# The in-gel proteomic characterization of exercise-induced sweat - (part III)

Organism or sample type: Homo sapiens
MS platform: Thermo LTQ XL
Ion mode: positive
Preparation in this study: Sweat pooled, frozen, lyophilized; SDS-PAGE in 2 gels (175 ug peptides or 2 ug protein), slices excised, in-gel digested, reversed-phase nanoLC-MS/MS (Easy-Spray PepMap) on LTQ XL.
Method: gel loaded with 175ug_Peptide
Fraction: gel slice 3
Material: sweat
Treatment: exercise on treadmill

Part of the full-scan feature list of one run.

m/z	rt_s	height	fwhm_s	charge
690.812	2224	3.2e4	26	-
926.499	2224	3.1e4	26	-
393.214	2224	3.0e4	45	-
745.829	2224	2.9e4	26	-
550.324	2224	2.9e4	26	-
504.246	2224	2.9e4	26	-
391.199	2224	2.9e4	35	-
742.319	2224	2.9e4	26	-
698.795	2224	2.9e4	26	-
1484.638	2224	2.8e4	26	-
386.241	2224	2.8e4	43	-
463.292	2224	2.8e4	26	-
899.452	2224	2.7e4	35	-
683.378	2224	2.7e4	43	-
672.826	2224	2.7e4	26	-
713.388	2224	2.7e4	26	-
429.214	2224	2.7e4	26	-
683.788	2224	2.5e4	26	-
659.798	2224	2.5e4	26	-
738.835	2224	2.4e4	35	2
350.208	2224	2.4e4	35	-
881.442	2224	2.4e4	45	-
1140.632	2224	2.3e4	35	-
1334.605	2250	2.9e4	26	-
962.470	2250	2.7e4	35	-
465.282	2267	5.9e4	27	-
994.513	2267	4.4e4	71	-
1109.558	2267	2.4e4	36	-
458.984	2286	2.3e4	407	-
1110.037	2322	3.3e5	27	-
1112.033	2349	3.6e4	45	-
1104.562	2367	8.2e4	28	-
443.012	2386	2.9e4	335	1
1110.036	2404	2.9e5	37	2
1121.027	2404	3.8e4	46	-
519.293	2404	2.6e4	28	-
1136.996	2404	2.4e4	37	-
1416.719	2423	2.3e4	52	1
1045.566	2447	7.2e4	52	1
932.481	2447	6.9e4	43	1
1201.693	2447	6.6e4	28	1
1108.557	2447	6.0e4	33	1
994.512	2447	5.2e4	43	1
1008.545	2447	5.2e4	38	2
465.282	2447	5.0e4	43	-
458.189	2447	4.1e4	70	-
1209.604	2447	4.0e4	33	1
758.417	2447	3.8e4	43	1
1187.676	2447	3.6e4	33	1
676.379	2447	3.2e4	43	-
1314.777	2447	3.1e4	38	1
823.448	2447	3.0e4	61	1
845.449	2447	2.7e4	43	-
1023.059	2456	3.9e4	28	2
1275.712	2456	3.5e4	28	1
371.172	2475	3.6e4	75	-
1579.981	2512	6.1e4	156	-
1630.503	2512	3.9e4	47	-
1216.537	2532	3.0e6	47	1
1238.519	2532	2.3e5	28	1
464.251	2532	1.1e5	28	-
350.135	2532	1.0e5	28	-
1270.457	2532	8.8e4	28	1
1254.484	2532	8.0e4	28	-
606.223	2532	6.8e4	28	-
1292.437	2532	6.2e4	28	-
726.347	2532	6.2e4	36	-
1276.466	2532	5.6e4	28	-
1588.329	2532	2.3e4	72	-
1087.580	2550	8.2e6	26	1
355.177	2550	2.8e6	26	1
454.245	2550	1.8e6	26	1
728.431	2550	1.6e6	26	1
1186.649	2550	1.5e6	26	1
360.156	2550	8.8e5	26	1
770.913	2550	8.6e5	26	2
411.224	2550	8.1e5	26	1
696.372	2550	7.7e5	26	-
597.304	2550	7.6e5	26	-
727.342	2550	5.9e5	26	-
1540.819	2550	5.2e5	26	1
599.283	2550	5.2e5	26	1
426.250	2550	5.0e5	26	-
1372.729	2550	4.9e5	26	1
368.193	2550	4.6e5	26	-
843.458	2550	4.5e5	26	-
528.246	2550	4.0e5	26	-
840.427	2550	3.9e5	26	1
489.303	2550	3.5e5	26	-
990.527	2550	3.4e5	26	1
560.341	2550	3.3e5	26	-
903.469	2550	3.2e5	26	-
583.288	2550	2.2e5	26	-
393.214	2550	1.8e5	26	-
481.277	2550	1.8e5	26	-
361.245	2550	1.6e5	26	-
484.219	2550	1.5e5	26	-
457.209	2550	1.4e5	26	-
483.220	2550	1.2e5	26	-
1109.562	2550	9.0e4	63	-
